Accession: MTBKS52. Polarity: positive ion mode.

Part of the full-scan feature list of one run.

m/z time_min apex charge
598.510 17.50 2.0e1 -
259.152 17.50 1.2e1 -
565.549 17.50 4.9e1 -
561.508 17.50 3.9e1 -
532.493 17.50 2.8e1 -
558.503 17.50 2.4e1 -
515.438 17.50 1.5e1 -
472.488 17.50 8.1e0 -
534.505 17.51 4.2e1 -
533.483 17.51 3.6e1 -
661.639 17.51 3.3e1 -
124.089 17.51 1.4e1 -
406.332 17.52 1.2e1 -
451.399 17.52 1.1e1 -
656.611 17.53 4.4e1 -
549.521 17.53 3.7e1 -
265.972 17.53 3.2e1 -
494.476 17.53 2.6e1 -
147.935 17.53 1.6e1 -
600.539 17.54 4.6e1 -
587.533 17.54 4.1e1 -
703.670 17.54 3.8e1 -
182.196 17.54 3.6e1 -
559.506 17.54 3.2e1 -
716.706 17.54 2.7e1 -
514.529 17.54 1.9e1 -
452.409 17.54 1.6e1 -
521.479 17.55 3.3e1 -
525.516 17.55 2.9e1 -
523.505 17.55 2.9e1 -
762.735 17.55 2.6e1 -
537.510 17.56 4.2e1 -
112.088 17.56 2.2e1 -
102.093 17.56 2.2e1 -
503.434 17.56 1.8e1 -
670.624 17.56 3.8e1 -
508.479 17.56 3.6e1 -
627.562 17.56 3.1e1 -
673.638 17.56 3.0e1 -
518.482 17.56 2.0e1 -
480.464 17.56 1.9e1 -
543.468 17.56 1.8e1 -
581.573 17.57 4.8e1 -
114.097 17.57 1.0e1 -
595.594 17.58 4.7e1 -
690.681 17.58 4.4e1 -
560.519 17.58 4.2e1 -
169.174 17.58 2.1e1 -
516.448 17.58 1.3e1 -
513.527 17.58 6.1e0 -
182.193 17.59 3.7e1 -
145.988 17.59 3.3e1 -
563.542 17.59 3.1e1 -
687.641 17.59 2.8e1 -
695.662 17.59 2.8e1 -
136.024 17.59 2.5e1 -
124.088 17.59 1.4e1 -
497.484 17.59 1.4e1 -
760.745 17.60 3.8e1 -
585.517 17.60 2.8e1 -
149.937 17.60 1.2e1 -
746.711 17.61 2.7e1 -
570.601 17.61 2.1e1 -
232.023 17.61 1.0e1 -
141.143 17.61 4.8e1 -
567.563 17.61 4.2e1 -
589.555 17.61 3.8e1 -
566.896 17.61 3.1e1 -
413.274 17.61 2.8e1 -
683.662 17.61 2.7e1 -
530.838 17.61 2.4e1 -
725.703 17.61 1.5e1 -
362.936 17.62 4.7e1 -
629.576 17.62 4.6e1 -
686.662 17.62 4.4e1 -
656.623 17.62 4.2e1 -
700.675 17.62 3.4e1 -
129.990 17.62 3.3e1 -
532.493 17.62 2.9e1 -
634.882 17.62 2.2e1 -
715.676 17.62 1.9e1 -
741.882 17.62 1.4e1 -
391.291 17.62 1.3e1 -
496.490 17.63 2.7e1 -
482.466 17.63 2.4e1 -
713.640 17.63 2.0e1 -
573.512 17.64 3.5e1 -
752.702 17.64 2.5e1 -
721.663 17.64 2.1e1 -
666.691 17.65 3.8e1 -
710.678 17.65 3.7e1 -
669.622 17.65 3.6e1 -
719.735 17.65 3.1e1 -
583.603 17.65 2.9e1 -
584.510 17.65 2.5e1 -
452.426 17.65 1.2e1 -
716.670 17.66 3.9e1 -
512.515 17.66 3.0e1 -
506.469 17.66 2.6e1 -
841.802 17.66 1.1e1 -
534.500 17.67 4.4e1 -
599.531 17.67 3.3e1 -
569.591 17.67 2.9e1 -
498.505 17.67 2.5e1 -
766.724 17.67 2.5e1 -
504.452 17.67 1.9e1 -
645.605 17.67 4.7e1 -
523.490 17.67 4.0e1 -
479.429 17.67 2.3e1 -
515.441 17.67 1.8e1 -
462.860 17.67 1.4e1 -
470.473 17.67 1.3e1 -
794.724 17.67 1.1e1 -
694.691 17.68 4.3e1 -
729.707 17.68 2.1e1 -
743.689 17.68 2.0e1 -
700.663 17.69 4.4e1 -
496.482 17.69 3.5e1 -
732.737 17.69 3.1e1 -
556.583 17.69 3.1e1 -
724.688 17.69 2.1e1 -
587.520 17.70 4.7e1 -
714.684 17.70 4.2e1 -
526.541 17.70 4.2e1 -
491.435 17.70 2.0e1 -
661.645 17.71 4.7e1 -
677.675 17.71 4.1e1 -
627.567 17.71 4.1e1 -
531.462 17.71 3.4e1 -
107.969 17.71 1.4e1 -
702.686 17.72 4.8e1 -
537.524 17.72 4.4e1 -
586.532 17.72 3.5e1 -
492.447 17.72 2.2e1 -
171.156 17.72 1.4e1 -
798.715 17.72 1.2e1 -
469.467 17.72 1.0e1 -
643.597 17.72 4.3e1 -
600.551 17.72 4.3e1 -
609.466 17.72 4.3e1 -
734.734 17.73 4.2e1 -
525.516 17.73 3.8e1 -
509.478 17.73 3.7e1 -
790.791 17.73 1.5e1 -
563.534 17.74 4.8e1 -
572.518 17.74 3.7e1 -
716.704 17.74 2.8e1 -
796.778 17.74 1.5e1 -
461.399 17.74 1.2e1 -
547.496 17.75 4.4e1 -
526.529 17.75 4.3e1 1
539.543 17.75 4.0e1 -
709.686 17.75 2.1e1 -
217.110 17.75 1.9e1 -
406.335 17.75 1.9e1 -
466.449 17.75 1.6e1 -
516.456 17.75 1.2e1 -
549.512 17.76 4.8e1 -
686.645 17.76 4.6e1 -
698.655 17.76 4.4e1 -
517.454 17.76 2.5e1 -
481.447 17.76 2.3e1 -
535.496 17.77 4.8e1 -
521.487 17.77 3.8e1 -
507.466 17.77 3.7e1 -
613.548 17.77 3.5e1 -
413.273 17.77 2.8e1 -
530.469 17.77 1.8e1 -
524.518 17.78 4.8e1 -
537.517 17.78 3.9e1 -
670.627 17.78 3.5e1 -
597.618 17.78 2.9e1 -
494.468 17.78 2.4e1 -
663.650 17.78 4.4e1 -
478.445 17.78 1.5e1 -
451.402 17.78 1.4e1 -
669.646 17.80 3.2e1 -
463.820 17.81 4.1e1 -
100.117 17.81 3.5e1 -
104.508 17.82 4.9e1 -
102.035 17.82 4.3e1 -
360.813 17.83 2.6e1 -
240.895 17.83 3.3e1 -
126.967 17.84 3.4e1 -
158.006 17.84 3.2e1 -
114.973 17.85 4.2e1 -
124.961 17.85 2.5e1 -
130.010 17.85 1.7e1 -
225.893 17.85 1.1e1 -
110.524 17.86 2.1e1 -
139.468 17.88 1.8e1 -
442.742 17.88 1.7e1 -
102.097 17.88 1.0e1 -
133.930 17.89 4.4e1 -
342.815 17.89 1.7e1 -
434.719 17.90 2.4e1 -
420.794 17.91 2.9e1 -
117.937 17.91 1.9e1 -
131.975 17.92 2.0e1 -
111.520 17.92 1.2e1 -
377.783 17.92 1.0e1 -
110.522 17.94 3.7e1 -
151.954 17.94 1.8e1 -
495.820 17.94 8.1e0 -
278.902 17.94 7.1e0 -
127.459 17.94 1.1e1 -
313.909 17.94 8.1e0 -
217.866 17.95 1.5e1 -
208.427 17.95 1.0e1 -
265.878 17.95 8.1e0 -
419.784 17.95 7.1e0 -
102.509 17.95 6.7e0 -
512.824 17.96 4.1e1 -
145.933 17.96 3.8e1 -
262.865 17.96 3.1e1 -
494.811 17.96 2.8e1 -
109.522 17.96 8.1e0 -
140.962 17.97 2.7e1 -
146.976 17.97 2.4e1 -
293.870 17.97 2.0e1 -
109.023 17.97 2.0e1 -
271.898 17.97 1.7e1 -
183.988 17.98 2.3e1 -
126.960 17.98 1.6e1 -
471.811 17.98 1.0e1 -
219.024 17.98 8.1e0 -
117.935 17.99 2.2e1 -
510.817 17.99 1.3e1 -
102.950 17.99 6.1e0 -
260.878 18.01 2.9e1 -
156.004 18.01 2.8e1 -
153.009 18.01 1.7e1 -
148.975 18.01 1.0e1 -
481.720 18.02 1.6e1 -
406.796 18.03 1.8e1 -
285.889 18.03 1.5e1 -
138.995 18.03 1.5e1 -
185.918 18.03 1.5e1 -
218.874 18.04 1.9e1 -
134.478 18.04 9.1e0 -
122.965 18.04 8.1e0 -
103.957 18.04 8.0e0 -
355.319 18.04 6.1e0 -
243.897 18.04 5.1e0 -
125.970 18.05 1.7e1 -
264.872 18.05 1.5e1 -
102.021 18.05 1.0e1 -
101.968 18.05 5.1e0 -
263.871 18.05 3.9e1 -
288.894 18.05 1.9e1 -
523.700 18.05 6.1e0 -
480.730 18.06 3.2e1 -
262.870 18.06 2.4e1 -
410.794 18.06 1.6e1 -
148.472 18.06 1.2e1 -
127.457 18.06 1.2e1 -
186.431 18.06 9.6e0 -
151.949 18.06 7.1e0 -
436.726 18.06 7.1e0 -
256.893 18.07 3.1e1 -
131.977 18.08 2.8e1 -
509.728 18.08 2.6e1 -
291.873 18.08 1.7e1 -
409.804 18.08 1.2e1 -
125.474 18.08 7.1e0 -
142.721 18.08 6.1e0 -
304.894 18.09 3.9e1 -
156.973 18.09 2.4e1 -
406.802 18.09 2.1e1 -
124.959 18.09 8.1e0 -
276.901 18.10 3.8e1 -
597.647 18.10 1.7e1 -
146.974 18.10 1.7e1 -
102.088 18.10 9.7e0 -
481.732 18.10 1.4e1 -
478.731 18.10 7.1e0 -
318.799 18.11 3.1e1 -
112.958 18.11 2.8e1 -
244.875 18.11 2.6e1 -
294.857 18.11 7.1e0 -
117.940 18.12 2.6e1 -
185.925 18.12 9.1e0 -
102.013 18.12 8.1e0 -
169.977 18.13 1.4e1 -
186.425 18.13 8.6e0 -
135.948 18.13 8.1e0 -
241.887 18.15 3.0e1 -
234.955 18.15 1.0e1 -
100.010 18.16 1.0e1 -
244.871 18.16 3.1e1 -
117.967 18.16 1.1e1 -
480.726 18.17 2.0e1 -
183.986 18.17 1.4e1 -
406.783 18.17 1.4e1 -
478.731 18.17 7.1e0 -
140.961 18.18 2.1e1 -
125.972 18.18 1.2e1 -
260.885 18.19 2.0e1 -
108.966 18.20 1.2e1 -
285.895 18.21 1.5e1 -
118.945 18.22 7.6e0 -
244.868 18.23 1.8e1 -
141.004 18.24 1.2e1 -
149.955 18.25 1.5e1 -
102.092 18.25 1.1e1 -
140.998 18.25 8.2e0 -
165.451 18.25 7.1e0 -
100.933 18.26 9.1e0 -
193.928 18.29 1.6e1 -
409.792 18.29 8.1e0 -
310.854 18.29 6.1e0 -
110.974 18.29 5.1e0 -
185.990 18.30 1.9e1 -
163.944 18.30 7.1e0 -
111.517 18.30 5.1e0 -
126.967 18.31 1.3e1 -
109.969 18.31 5.9e0 -
135.951 18.32 1.2e1 -
125.969 18.32 1.1e1 -
272.896 18.32 7.1e0 -
145.935 18.34 3.5e1 -
275.897 18.34 1.3e1 -
155.004 18.35 4.3e1 -
114.970 18.35 3.7e1 -
115.972 18.35 2.8e1 -
363.791 18.36 2.3e1 -
102.092 18.37 1.4e1 -
218.874 18.37 6.1e0 -
408.799 18.38 2.3e1 -
275.891 18.38 9.3e0 -
259.889 18.39 1.9e1 -
509.705 18.40 1.0e1 -
115.964 18.41 1.5e1 -
135.950 18.42 1.8e1 -
186.965 18.43 4.3e1 -
163.941 18.43 1.4e1 -
158.008 18.43 1.0e1 -
131.970 18.43 8.1e0 -
186.957 18.43 4.4e1 -
101.970 18.43 8.1e0 -
275.897 18.44 8.1e0 -
105.961 18.45 5.1e0 -
156.009 18.46 7.7e0 -
143.963 18.47 4.3e1 -
114.972 18.47 3.2e1 -
100.513 18.47 8.1e0 -
260.887 18.47 6.1e0 -
149.955 18.48 8.5e0 -
163.949 18.49 9.1e0 -
408.803 18.49 1.8e1 -
236.946 18.49 1.1e1 -
130.971 18.50 4.8e1 -
185.990 18.50 1.6e1 -
313.857 18.50 6.1e0 -
140.957 18.51 6.1e0 -
108.964 18.52 5.1e0 -
135.947 18.53 1.7e1 -
257.857 18.53 5.3e0 -
202.011 18.54 6.1e0 -
163.941 18.56 1.0e1 -
118.946 18.57 4.2e1 -
107.954 18.57 1.2e1 -
155.002 18.59 3.4e1 -
111.974 18.59 1.2e1 -
258.891 18.60 4.5e1 -
128.957 18.60 3.6e1 -
130.010 18.60 5.1e0 -
263.875 18.60 1.7e1 -
126.972 18.61 7.1e0 -
117.940 18.62 2.8e1 -
158.004 18.62 1.0e1 -
512.842 18.62 6.1e0 -
146.944 18.63 1.5e1 -
117.936 18.64 2.1e1 -
193.926 18.64 1.0e1 -
139.966 18.65 3.8e1 -
256.895 18.65 9.1e0 -
275.892 18.65 6.1e0 -
100.933 18.65 1.4e1 -
135.949 18.66 3.5e1 -
145.931 18.66 3.3e1 -
115.969 18.66 9.2e0 -
258.890 18.67 3.1e1 -
453.791 18.67 9.4e0 -
111.970 18.68 1.0e1 -
101.964 18.68 6.2e0 -
111.030 18.69 5.1e0 -
246.870 18.70 2.3e1 -
361.810 18.71 6.1e0 -
155.006 18.72 2.4e1 -
408.802 18.72 1.7e1 -
140.968 18.72 7.0e0 -
142.967 18.73 3.7e1 -
256.896 18.74 8.1e0 -
106.993 18.74 6.1e0 -
241.891 18.75 1.1e1 -
130.968 18.76 3.2e1 -
143.964 18.78 3.1e1 -
159.965 18.79 1.5e1 -
142.963 18.81 2.9e1 -
